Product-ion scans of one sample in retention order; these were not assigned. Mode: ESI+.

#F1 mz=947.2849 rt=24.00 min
328.8301/0.06
548.4240/0.06
645.5398/0.55
646.4542/1.00
647.5759/0.24
661.5833/0.31
662.5699/0.53
663.4591/0.08
734.8335/0.06
740.1871/0.06
804.6915/0.06
810.6230/0.08
815.3474/0.07
861.7486/0.06
869.3302/0.06
887.6891/0.11
893.7603/0.07
910.7784/0.09
911.6005/0.09
912.5428/0.06
928.7407/0.38
929.8618/0.14

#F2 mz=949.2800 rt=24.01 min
386.7252/0.22
561.5056/0.24
568.8639/0.34
602.5474/0.29
615.8328/0.21
637.7034/0.25
645.7701/0.22
673.8303/0.22
696.5499/0.24
759.4094/0.46
760.7073/0.31
819.5980/0.22
820.8214/0.40
854.3229/0.27
860.5203/0.21
863.7409/0.26
889.1260/0.50
914.7050/0.38
921.6805/0.44
930.9448/0.23
931.7339/1.00
939.9225/0.22

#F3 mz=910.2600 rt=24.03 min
149.0448/0.89
221.0842/0.91
222.0853/0.32
223.0810/0.45
225.0429/0.45
281.0509/0.50
282.0512/0.34
283.0483/0.48
299.0605/0.30
301.0592/0.31
341.0179/0.63
342.0181/0.44
343.0150/0.68
355.0698/0.59
356.0713/0.46
357.0675/1.00
358.0672/0.35
359.0293/0.46
360.0287/0.31
361.0260/0.56
417.0334/0.25
431.0866/0.40

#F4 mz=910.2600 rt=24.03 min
221.1572/0.05
281.0514/0.10
282.1526/0.05
283.0967/0.07
341.0043/0.17
342.0956/0.13
343.0660/0.24
344.0724/0.10
345.0059/0.06
355.0567/0.27
356.0529/0.23
357.0331/0.37
358.0919/0.18
359.0562/0.10
429.0497/0.42
430.0739/0.49
431.0544/1.00
432.0496/0.46
433.0542/0.32
505.1633/0.07
825.6885/0.07
892.9296/0.14

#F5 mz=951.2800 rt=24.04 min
335.1385/0.49
478.2652/0.46
479.3524/0.41
548.6650/0.31
549.4265/0.38
669.6627/0.68
797.7032/0.32
823.5559/0.30
849.5992/0.32
853.7031/0.38
866.6683/0.42
877.8571/0.28
891.3959/0.92
892.3311/0.47
893.7322/0.62
894.6253/0.38
910.6363/0.31
914.7753/0.35
915.8165/0.43
932.7523/0.63
933.6907/0.40
934.5334/1.00

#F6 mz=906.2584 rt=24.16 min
124.9996/0.04
147.0655/0.04
149.0448/0.16
184.0732/1.00
185.0767/0.11
207.0320/0.05
221.0843/0.22
225.0428/0.12
239.0950/0.06
266.9987/0.04
281.0511/0.16
285.0097/0.09
295.1027/0.02
299.0612/0.10
341.0177/0.26
344.9774/0.02
355.0699/0.31
359.0286/0.20
400.9832/0.06
415.0376/0.07
429.0888/0.11
475.0046/0.02

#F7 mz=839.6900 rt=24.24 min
146.9818/0.14
616.6301/0.02
634.6400/0.02
654.6158/0.10
655.6194/0.35
656.6224/1.00
779.6119/0.12
780.6147/0.56
839.6921/0.05

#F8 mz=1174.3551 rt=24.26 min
93.8971/0.04
149.0439/0.05
179.0520/0.04
184.0462/0.03
207.0682/0.06
218.8621/0.03
223.0626/0.11
237.0794/1.00
238.0786/0.23
253.9527/0.04
275.7378/0.03
343.2141/0.04
397.9625/0.03
523.6824/0.03
559.7307/0.04
653.0168/0.04
676.5279/0.04
937.4906/0.04
949.0142/0.04
1012.6600/0.03
1097.0519/0.03
1133.1079/0.04

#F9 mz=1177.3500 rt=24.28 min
146.1254/0.04
163.0594/0.06
223.0627/0.11
237.0793/1.00
238.0795/0.31
239.0755/0.21
299.3632/0.04
392.9001/0.04
405.8673/0.04
468.4917/0.05
530.9301/0.04
616.9566/0.05
621.4919/0.04
647.9469/0.04
752.8612/0.04
786.0574/0.04

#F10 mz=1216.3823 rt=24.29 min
311.9973/0.17
499.0594/0.16
505.9932/0.23
593.4405/0.35
637.5549/0.30
837.7952/0.89
838.5272/0.23
839.7120/0.18
869.0748/0.14
912.6565/0.16
914.6977/0.33
917.7135/0.42
996.8512/0.44
1049.9622/0.38
1117.0217/0.25
1143.1208/0.19
1158.5874/0.22
1162.4642/0.36
1165.3873/0.20
1174.2271/0.20
1183.0261/0.15
1199.7273/1.00

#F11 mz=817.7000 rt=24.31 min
184.0140/1.00
185.0238/0.30
186.0279/0.10
798.5309/0.01
799.6559/0.29

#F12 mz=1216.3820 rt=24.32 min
295.0511/0.32
557.1793/0.38
665.3563/0.13
679.4428/0.12
739.5786/0.08
816.6729/0.98
838.6607/0.89
944.7169/0.23
962.6410/0.68
1025.1128/0.12
1033.9261/0.33
1072.4354/0.27
1080.6949/1.00
1119.0945/0.27
1164.6724/0.26
1172.8602/0.19
1180.0997/0.27
1180.8983/0.29
1197.3984/0.07

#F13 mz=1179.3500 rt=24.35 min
684.2267/0.01
832.1584/0.02
905.0190/0.01
906.2045/0.03
907.1096/0.03
908.1777/0.03
1116.3533/0.01
1120.8601/0.01
1128.3772/0.05
1129.5103/0.23
1130.2531/1.00

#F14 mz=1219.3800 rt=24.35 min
333.3444/0.30
582.9508/0.20
588.2484/0.47
618.2480/0.37
837.1337/0.34
861.7061/0.61
1088.7687/0.37
1091.4033/0.19
1103.9735/0.42
1105.0345/0.35
1117.8435/0.30
1157.1075/0.29
1160.7321/0.42
1162.1133/1.00
1172.6829/0.26
1175.9354/0.51
1188.7660/0.28
1200.5968/0.57
1201.3313/0.52
1202.0981/0.94
1209.7756/0.37
1213.8024/0.76

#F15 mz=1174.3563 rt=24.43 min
311.1765/0.01
607.3018/0.02
755.9521/0.01
829.0136/0.02
830.0902/0.02
903.2873/0.04
904.2936/0.09
1117.3784/0.01
1125.5266/0.22
1126.2798/1.00
1127.0333/0.01
1157.7405/0.02

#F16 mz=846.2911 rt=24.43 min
147.0654/0.14
149.0449/0.41
167.0555/0.04
184.0735/0.09
185.0767/0.01
207.0323/0.20
209.0116/0.05
221.0844/1.00
225.0430/0.63
227.0216/0.01
239.0953/0.32
266.9992/0.02
281.0513/0.41
285.0099/0.03
295.1030/0.20
299.0618/0.26
313.1158/0.02
341.0172/0.02
355.0701/0.11
359.0278/0.02
369.1225/0.09

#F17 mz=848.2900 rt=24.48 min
147.0653/0.12
149.0448/0.43
184.0726/0.10
207.0324/0.23
209.0127/0.07
209.0240/0.06
221.0842/1.00
222.0847/0.24
223.0804/0.20
225.0430/0.53
226.0432/0.09
227.0392/0.12
239.0950/0.28
240.0928/0.08
281.0516/0.37
282.0513/0.11
283.0490/0.08
295.1037/0.19
296.1004/0.06
299.0608/0.21
300.0614/0.07
301.0623/0.08

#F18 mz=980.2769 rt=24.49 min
147.0655/0.21
149.0448/0.66
167.0552/0.07
207.0323/0.17
209.0117/0.05
221.0843/0.85
225.0428/0.46
239.0949/0.27
266.9987/0.16
281.0511/1.00
285.0096/0.30
295.1035/0.07
299.0616/0.68
326.9657/0.13
341.0176/0.92
344.9767/0.15
355.0700/0.82
359.0287/0.58
400.9843/0.18
415.0370/0.43
429.0887/0.22
475.0041/0.07

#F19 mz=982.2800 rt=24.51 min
147.0656/0.30
149.0448/1.00
207.0323/0.28
221.0842/0.94
222.0844/0.25
225.0428/0.63
239.0949/0.33
281.0510/1.00
282.0521/0.35
283.0485/0.28
285.0093/0.33
299.0617/0.74
341.0172/0.81
342.0183/0.31
343.0148/0.28
355.0695/0.69
356.0701/0.36
357.0675/0.37
359.0286/0.58
360.0287/0.24
361.0276/0.23
415.0367/0.35

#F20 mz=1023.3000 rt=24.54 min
407.2396/0.44
431.2072/1.00
435.1123/0.40
576.6517/0.39
662.4188/0.57
835.5643/0.42
863.7967/0.33
868.8494/0.30
935.0248/0.23
935.7734/0.25
938.6728/0.37
960.4914/0.94
962.3593/0.61
964.3918/0.15
965.8672/0.12
976.6861/0.28
979.0782/0.19
990.8877/0.29
994.7855/0.96
1004.9554/0.38
1005.9609/0.35

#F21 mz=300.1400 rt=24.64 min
95.1275/0.05
135.0680/0.14
137.1277/0.09
139.1632/0.13
149.0415/0.10
168.0018/0.11
175.0984/0.08
187.0155/0.04
194.0964/0.09
211.9024/0.41
225.2008/0.06
227.0019/0.06
240.1745/0.29
244.1136/0.07
253.2112/0.07
254.1580/0.09
257.1342/0.09
264.2169/0.17
271.9056/0.04
282.1966/1.00
283.0874/0.57
285.1687/0.04

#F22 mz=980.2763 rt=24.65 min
147.0656/0.20
149.0447/0.72
167.0553/0.06
207.0316/0.19
221.0842/1.00
225.0430/0.53
239.0953/0.26
266.9993/0.18
281.0509/0.98
285.0093/0.35
295.1063/0.07
299.0616/0.80
324.9872/0.06
326.9651/0.16
341.0173/0.96
344.9766/0.15
355.0699/0.94
359.0282/0.59
400.9851/0.18
415.0362/0.37
429.0880/0.22
475.0037/0.08

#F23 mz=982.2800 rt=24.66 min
147.0647/0.31
149.0449/0.84
221.0838/0.87
223.0820/0.17
225.0433/0.45
281.0511/1.00
282.0507/0.29
283.0480/0.30
299.0627/0.52
300.0655/0.20
301.0602/0.21
341.0175/0.84
343.0192/0.17
355.0681/0.50
356.0710/0.29
357.0687/0.27
359.0292/0.60
360.0299/0.17
361.0270/0.21
415.0391/0.18
416.0369/0.24
417.0327/0.24

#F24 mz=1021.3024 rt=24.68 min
592.2537/0.17
701.4820/0.26
726.4310/0.18
739.6233/0.19
852.7537/0.72
854.4199/0.17
879.7589/0.22
921.9401/0.22
934.0027/0.16
937.5317/0.82
939.0136/0.15
962.2221/0.26
962.8266/0.26
963.8090/0.47
964.5668/0.24
974.6786/0.14
986.8596/0.23
992.3481/0.28
1003.8468/1.00
1004.7375/0.35
1005.9424/0.28
1014.3569/0.23

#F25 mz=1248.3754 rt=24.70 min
149.0433/0.03
152.8080/0.02
164.8893/0.02
186.9688/0.02
188.1283/0.03
207.0698/0.05
223.0642/0.10
225.0429/0.03
237.0795/1.00
238.0803/0.20
263.2245/0.03
311.0978/0.05
312.0915/0.03
338.6805/0.02
435.0342/0.02
527.2885/0.02
640.4667/0.02
745.5866/0.02
772.9531/0.02
1012.5983/0.03
1021.3494/0.02
1202.1620/0.02

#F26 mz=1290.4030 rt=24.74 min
504.3375/0.48
509.1038/0.73
511.5846/0.48
660.4050/0.38
928.6049/0.33
986.5583/0.33
1007.0284/0.23
1026.7592/0.77
1034.8464/0.45
1130.8073/0.22
1153.5759/0.73
1158.8721/0.59
1204.3284/0.23
1210.0419/0.24
1217.1199/0.45
1228.8624/0.50
1233.9554/0.23
1244.0354/0.61
1247.0255/0.71
1260.8700/0.54
1273.1339/0.24
1274.0304/1.00

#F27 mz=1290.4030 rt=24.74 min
445.2662/0.30
921.9177/0.29
928.6199/0.18
972.6442/0.43
992.1407/1.00
1049.5861/0.31
1071.0909/0.29
1102.7922/0.21
1126.3105/0.42
1190.1724/0.31
1201.9653/0.22
1205.6869/0.31
1225.7479/0.34
1226.3909/0.25
1231.4445/0.22
1233.2803/0.36
1236.9656/0.50
1237.8124/0.30
1239.6923/0.59
1243.8940/0.32
1255.2985/0.56
1259.9011/0.47

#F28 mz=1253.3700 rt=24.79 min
110.9351/0.20
144.1777/0.20
210.7828/0.31
237.0791/1.00
238.0776/0.43
239.0774/0.40
289.6906/0.23
331.9036/0.23
359.4017/0.24
411.0582/0.22
494.4484/0.30
656.6772/0.28
731.5917/0.29
751.0790/0.28
886.3670/0.21
995.4622/0.24

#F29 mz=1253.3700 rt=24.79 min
611.1065/0.02
678.2250/0.01
683.0759/0.01
685.0786/0.01
757.2846/0.02
758.2717/0.01
831.4985/0.01
832.3905/0.01
904.5096/0.01
905.4428/0.02
906.8701/0.02
908.1873/0.01
980.0422/0.04
981.0659/0.06
982.1078/0.05
1100.8158/0.01
1190.0314/0.01
1201.6946/0.02
1202.5248/0.04
1203.4448/0.33
1204.1765/1.00
1235.9486/0.01

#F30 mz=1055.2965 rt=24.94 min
147.0656/0.28
149.0449/0.83
207.0324/0.21
221.0845/1.00
222.0851/0.20
225.0430/0.61
239.0951/0.31
266.9991/0.23
281.0514/0.98
282.0517/0.30
283.0489/0.20
285.0095/0.35
299.0618/0.64
300.0623/0.20
341.0178/0.64
342.0182/0.24
343.0165/0.21
355.0702/0.87
356.0705/0.39
357.0678/0.33
359.0287/0.42
415.0366/0.26

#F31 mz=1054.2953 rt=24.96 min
147.0656/0.26
149.0448/0.85
207.0318/0.18
221.0844/0.99
222.0852/0.20
225.0429/0.56
239.0951/0.28
266.9996/0.25
281.0513/0.92
282.0523/0.30
285.0097/0.44
299.0617/0.60
300.0623/0.23
341.0177/0.71
342.0179/0.28
355.0700/1.00
356.0702/0.47
359.0290/0.44
360.0296/0.18
400.9846/0.24
415.0370/0.31
416.0374/0.21

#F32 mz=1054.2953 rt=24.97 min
147.0656/0.20
149.0449/0.61
167.0555/0.07
207.0326/0.15
209.0120/0.05
221.0844/0.92
225.0431/0.48
239.0951/0.26
266.9988/0.20
281.0513/0.92
285.0098/0.38
299.0618/0.59
326.9648/0.11
341.0178/0.68
344.9768/0.19
355.0701/1.00
359.0287/0.46
400.9841/0.23
415.0369/0.40
418.9958/0.06
429.0891/0.13
475.0018/0.06

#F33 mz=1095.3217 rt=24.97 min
640.6209/0.55
731.4551/0.20
780.8381/0.29
865.6248/0.15
924.3812/0.13
951.0399/0.13
954.4331/0.41
964.4321/0.27
980.9368/0.19
1004.7302/0.19
1007.8279/0.34
1014.1488/0.26
1022.7713/0.14
1031.7047/0.41
1036.1705/0.32
1036.8666/0.20
1062.6512/0.19
1068.8342/0.15
1075.8845/0.38
1076.8438/0.38
1077.7986/1.00
1078.7078/0.70

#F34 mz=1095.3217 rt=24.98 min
391.2538/0.16
703.5623/0.15
716.4498/0.13
750.6817/0.14
787.6575/0.39
788.5244/0.16
809.6890/0.12
813.5538/0.66
829.4510/0.11
914.7283/0.17
919.7010/0.20
978.8636/0.12
994.0305/0.16
1009.5491/0.12
1021.8073/0.14
1035.9705/0.24
1061.3130/0.18
1065.5626/0.14
1074.9963/0.11
1075.7985/0.26
1077.1008/0.86
1077.8434/1.00

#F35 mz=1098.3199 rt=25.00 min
503.3121/0.22
690.4446/0.19
748.3627/0.16
784.4838/0.13
788.4659/0.19
857.8504/0.12
921.6855/0.15
927.7574/0.27
934.9603/0.14
935.9091/0.14
964.9399/0.22
979.2379/0.11
1010.0679/0.15
1036.2489/0.17
1037.9978/0.19
1040.0515/0.37
1061.7517/0.14
1063.9290/0.29
1074.8265/0.33
1077.1931/0.16
1080.0073/1.00
1081.2672/0.20

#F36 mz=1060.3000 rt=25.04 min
149.0451/1.00
221.0845/0.90
222.0844/0.40
223.0809/0.61
225.0431/0.42
227.0394/0.34
239.0949/0.32
281.0513/0.60
282.0517/0.49
283.0490/0.51
284.0491/0.30
299.0614/0.44
301.0593/0.56
341.0167/0.32
343.0149/0.49
344.0169/0.30
355.0686/0.57
356.0702/0.37
357.0677/0.82
358.0687/0.39
359.0670/0.30
361.0275/0.36

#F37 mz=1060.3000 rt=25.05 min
267.0444/0.17
281.0967/0.29
282.0456/0.22
282.9873/0.47
284.0359/0.17
285.1560/0.16
342.0978/0.14
342.9683/0.20
355.0443/0.43
356.0615/0.47
357.0505/1.00
358.0397/0.43
359.0731/0.47
428.9638/0.22
430.1658/0.27
431.0725/0.38
432.0465/0.34
433.0230/0.35
505.1057/0.31
506.1212/0.30
507.1476/0.30
1042.7961/0.33

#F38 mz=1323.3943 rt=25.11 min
156.0941/0.03
163.0607/0.05
168.2066/0.03
207.0690/0.06
223.0648/0.04
224.0634/0.04
224.1210/0.03
237.0796/1.00
238.0801/0.30
239.0760/0.16
272.3055/0.03
327.0679/0.03
517.9483/0.04
572.7371/0.03
626.5204/0.03
658.8582/0.03
688.9010/0.03
822.3253/0.03
924.3182/0.03
1024.0181/0.03
1126.3010/0.03
1203.3979/0.04

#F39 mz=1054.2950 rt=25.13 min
147.0656/0.16
149.0449/0.54
167.0557/0.09
207.0331/0.12
209.0121/0.04
221.0845/0.79
225.0430/0.45
239.0950/0.21
266.9990/0.23
281.0511/0.87
285.0098/0.29
295.1027/0.03
299.0619/0.60
324.9862/0.06
326.9675/0.10
341.0176/0.61
344.9771/0.16
355.0702/1.00
359.0289/0.46
400.9834/0.18
415.0370/0.34
429.0914/0.11

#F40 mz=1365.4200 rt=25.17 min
637.2970/0.13
688.4364/0.13
771.6941/0.16
1005.7102/0.27
1009.9561/0.29
1029.7026/0.17
1033.5669/0.13
1097.4465/0.25
1099.8801/0.34
1127.5442/0.15
1136.9424/0.37
1179.2295/0.25
1198.6970/0.15
1210.1329/0.17
1219.1249/0.10
1275.0164/0.22
1277.0223/0.18
1302.0990/0.20
1305.9344/0.10
1333.0035/0.21
1346.6385/1.00
1347.8463/0.59

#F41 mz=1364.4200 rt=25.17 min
668.0631/0.21
681.3368/0.14
699.3323/0.20
857.2621/0.22
1026.3314/0.22
1078.0542/0.34
1102.1219/0.15
1118.1381/0.24
1148.1115/0.14
1276.2804/0.33
1278.7794/0.36
1279.5729/0.39
1299.0270/0.15
1301.9550/0.27
1303.5980/0.37
1304.5238/0.45
1307.3612/0.16
1318.9257/0.13
1328.3773/0.22
1334.5419/0.39
1345.8546/0.66
1346.8292/1.00

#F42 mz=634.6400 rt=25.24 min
95.0855/0.01
121.1012/0.01
135.1170/0.01
252.2687/0.10
253.2723/0.12
254.2756/0.04
264.2688/0.75
265.2720/1.00
266.2745/0.32
282.2794/0.17
283.2825/0.22
284.2852/0.08
368.3887/0.04
369.3924/0.03
370.3961/0.02
604.6339/0.01
616.6354/0.09
634.6429/0.05

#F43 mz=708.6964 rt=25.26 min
409.3257/0.09
411.3235/0.24
432.7560/0.05
475.2354/0.05
517.3897/0.06
520.2878/0.04
549.4335/0.05
582.5197/0.05
603.4848/0.07
628.7631/0.04
632.5601/0.86
648.3823/0.10
650.6089/1.00
654.7274/0.05
662.4646/0.09
663.4355/0.08
664.8186/0.05
672.7773/0.08
673.6480/0.15
690.4713/0.69
691.5471/0.35
698.6429/0.04

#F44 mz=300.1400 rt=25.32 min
123.1013/0.08
127.0106/0.08
132.9981/0.04
137.1372/0.03
149.1157/0.09
153.0958/0.25
168.0804/0.14
183.0494/0.17
196.0862/0.07
221.1651/0.05
225.1798/0.18
237.0238/0.13
240.2099/0.12
240.9345/0.06
242.3036/0.28
245.0181/0.06
258.7595/0.11
271.2555/0.04
281.2119/0.21
282.1222/0.57
283.1696/0.86
300.1439/1.00

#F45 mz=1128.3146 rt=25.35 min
147.0657/0.22
149.0449/0.78
207.0323/0.23
221.0845/1.00
222.0855/0.17
225.0431/0.65
239.0952/0.30
266.9992/0.25
281.0513/0.93
282.0520/0.27
285.0098/0.46
299.0620/0.60
300.0624/0.19
341.0178/0.77
342.0178/0.32
344.9765/0.18
355.0705/0.77
356.0712/0.35
359.0288/0.55
360.0294/0.22
400.9854/0.23
415.0365/0.23

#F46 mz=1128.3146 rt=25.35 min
147.0656/0.21
149.0449/0.70
167.0555/0.07
207.0324/0.22
209.0116/0.07
221.0845/1.00
225.0430/0.65
239.0951/0.29
266.9992/0.26
281.0513/0.94
285.0099/0.48
299.0618/0.59
324.9863/0.10
326.9658/0.13
341.0178/0.88
344.9767/0.15
355.0702/0.99
359.0288/0.61
400.9844/0.27
415.0371/0.33
418.9957/0.09
429.0887/0.20

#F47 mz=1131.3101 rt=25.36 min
147.0658/0.23
149.0450/0.90
207.0327/0.28
221.0846/1.00
222.0853/0.29
225.0432/0.66
239.0953/0.30
266.9996/0.27
281.0514/0.81
282.0519/0.39
285.0099/0.42
299.0621/0.52
300.0623/0.24
341.0180/0.67
342.0183/0.41
343.0163/0.30
355.0704/0.70
356.0708/0.45
357.0678/0.32
359.0289/0.46
360.0299/0.26
361.0261/0.24

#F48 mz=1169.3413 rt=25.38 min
475.5115/0.07
617.5718/0.38
646.7160/0.44
753.5748/0.34
923.7145/0.20
926.6409/0.07
1005.9542/0.14
1022.0614/0.39
1037.8087/0.19
1049.7407/0.21
1055.9889/0.09
1108.1366/0.12
1110.3694/1.00
1112.7168/0.32
1125.6360/0.11
1136.0819/0.12
1152.0179/0.39
1153.1652/1.00

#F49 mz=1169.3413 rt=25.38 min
281.1494/0.24
417.1843/0.12
457.2021/0.18
651.2835/0.41
801.3128/0.15
806.4186/0.24
833.6723/0.20
879.8630/0.21
911.0426/0.16
976.7074/0.26
981.9500/0.19
982.8974/0.43
1011.8039/0.26
1068.1094/0.15
1081.1567/0.14
1094.9517/0.20
1107.9524/0.19
1121.9508/0.13
1124.6995/0.17
1150.8315/1.00
1151.7653/0.83
1167.8000/0.13

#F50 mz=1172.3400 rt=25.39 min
434.2715/0.11
699.6099/0.25
779.6297/0.39
831.8652/0.17
838.0374/0.40
838.8068/0.13
919.1863/0.21
965.7073/0.16
986.0103/0.14
1060.8097/0.39
1084.0975/0.10
1111.7695/0.10
1119.2896/0.18
1130.9510/0.11
1136.5800/1.00
1139.2089/0.13
1141.9471/0.17
1142.5917/0.18
1153.9061/0.24
1154.7441/0.20

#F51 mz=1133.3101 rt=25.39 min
149.0448/0.97
221.0844/1.00
222.0849/0.41
223.0808/0.46
225.0430/0.78
239.0950/0.33
281.0516/0.75
282.0516/0.49
283.0488/0.53
285.0097/0.49
287.0064/0.32
299.0619/0.52
300.0612/0.37
301.0590/0.40
341.0168/0.54
342.0189/0.42
343.0157/0.66
355.0701/0.69
356.0702/0.57
357.0675/0.70
359.0295/0.37
361.0258/0.45

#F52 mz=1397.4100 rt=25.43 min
355.0705/0.01
607.0304/0.01
681.2246/0.02
830.1508/0.02
903.1903/0.01
904.1624/0.02
977.7761/0.02
1051.1887/0.01
1052.2736/0.03
1125.1874/0.05
1126.1787/0.13
1334.0413/0.01
1346.0747/0.01
1346.7103/0.03
1347.6127/0.35
1348.2386/1.00
1379.0967/0.01

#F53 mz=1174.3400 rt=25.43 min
387.1258/0.21
452.3124/0.32
525.2601/0.25
751.8126/0.29
797.9611/0.32
821.7307/0.20
845.3159/0.23
894.9490/0.47
913.8801/0.38
920.3898/0.25
989.9542/0.26
1080.0135/0.27
1096.6509/0.41
1099.9874/0.78
1113.4236/0.37
1115.0862/0.19
1120.3984/0.40
1143.6189/0.29
1144.7319/0.70
1150.7257/0.41
1155.7363/0.62
1156.7684/1.00

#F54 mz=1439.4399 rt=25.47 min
459.1455/0.29
823.8333/0.21
905.7946/0.24
1012.7728/0.45
1027.6366/0.35
1071.2454/0.26
1090.7705/0.18
1092.7108/0.20
1118.6943/0.64
1165.0238/0.22
1210.6411/0.23
1312.0144/0.40
1351.1854/0.27
1353.8555/0.67
1371.1886/0.21
1377.0946/0.30
1380.3536/0.25
1391.5459/0.28
1402.0872/0.18
1408.6044/0.45
1420.8638/1.00
1421.6597/0.31

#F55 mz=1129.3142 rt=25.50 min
147.0656/0.21
149.0448/0.73
207.0312/0.20
221.0843/1.00
222.0858/0.22
225.0432/0.61
239.0955/0.32
266.9993/0.25
281.0514/0.78
282.0515/0.26
285.0092/0.36
299.0621/0.61
341.0179/0.77
342.0173/0.29
355.0696/0.77
356.0698/0.29
359.0282/0.50
360.0291/0.19
400.9841/0.16
401.9850/0.15
415.0388/0.28
429.0924/0.18

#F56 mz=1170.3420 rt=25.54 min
667.1556/0.13
919.4731/0.30
942.6483/0.16
1013.8669/0.12
1022.8544/0.13
1030.0601/0.12
1035.1843/0.14
1037.5454/0.13
1038.6709/0.16
1040.0515/0.12
1053.6112/0.11
1058.6924/0.12
1108.9747/0.16
1110.8367/0.17
1111.8174/0.21
1112.8883/0.21
1115.0505/0.16
1126.9258/0.12
1129.3003/0.13
1134.8529/0.41
1152.8224/0.84
1153.8569/1.00

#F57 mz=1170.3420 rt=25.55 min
835.5757/0.14
883.8389/0.10
893.7981/0.09
910.4481/0.08
949.9905/0.10
994.9380/0.08
1005.6878/0.10
1025.9272/0.10
1027.8884/0.13
1037.8069/0.12
1052.0758/0.10
1056.7944/0.09
1063.6121/0.08
1081.9916/0.13
1109.9413/0.53
1111.0249/0.19
1111.7538/0.08
1113.8489/0.22
1136.2539/0.12
1151.9034/1.00
1152.7997/1.00
1153.6726/0.15

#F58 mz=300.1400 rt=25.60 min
114.1168/0.06
164.9826/0.02
167.1823/0.03
172.0757/0.03
181.0568/0.02
200.2366/0.06
207.0735/0.02
208.1725/0.10
212.1638/0.13
224.1909/0.12
226.0996/0.08
239.0338/0.08
240.1191/0.34
245.0626/0.11
258.1990/0.04
265.1088/0.08
272.1154/0.04
282.1557/0.61
283.1871/1.00

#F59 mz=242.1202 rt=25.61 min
73.0335/0.04
98.0522/0.05
107.1451/0.04
123.1042/0.04
138.8688/0.04
140.1681/0.03
144.1729/0.04
163.1230/0.04
169.0998/0.30
171.0894/0.04
178.0637/0.04
181.9262/1.00
182.9916/0.21
184.0751/0.19
196.1910/0.06
197.9334/0.04
199.9414/0.15
206.1561/0.08
207.0364/0.06
223.1540/0.13
224.0842/0.67
225.0877/0.23

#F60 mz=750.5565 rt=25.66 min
390.1827/0.17
432.3820/0.26
451.3893/0.15
453.3524/0.88
477.4163/0.34
479.4661/0.11
491.4607/0.33
505.5589/0.16
507.3602/0.13
549.5429/0.10
561.4780/0.34
575.5299/0.14
626.5847/0.14
663.3707/0.20
665.3591/0.10
690.5886/0.12
692.3574/0.11
714.2208/0.09
715.4900/0.29
732.3986/0.55
733.4348/0.34
750.5665/1.00

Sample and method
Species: Homo sapiens
Acquired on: LTQ Velos ETD
Sample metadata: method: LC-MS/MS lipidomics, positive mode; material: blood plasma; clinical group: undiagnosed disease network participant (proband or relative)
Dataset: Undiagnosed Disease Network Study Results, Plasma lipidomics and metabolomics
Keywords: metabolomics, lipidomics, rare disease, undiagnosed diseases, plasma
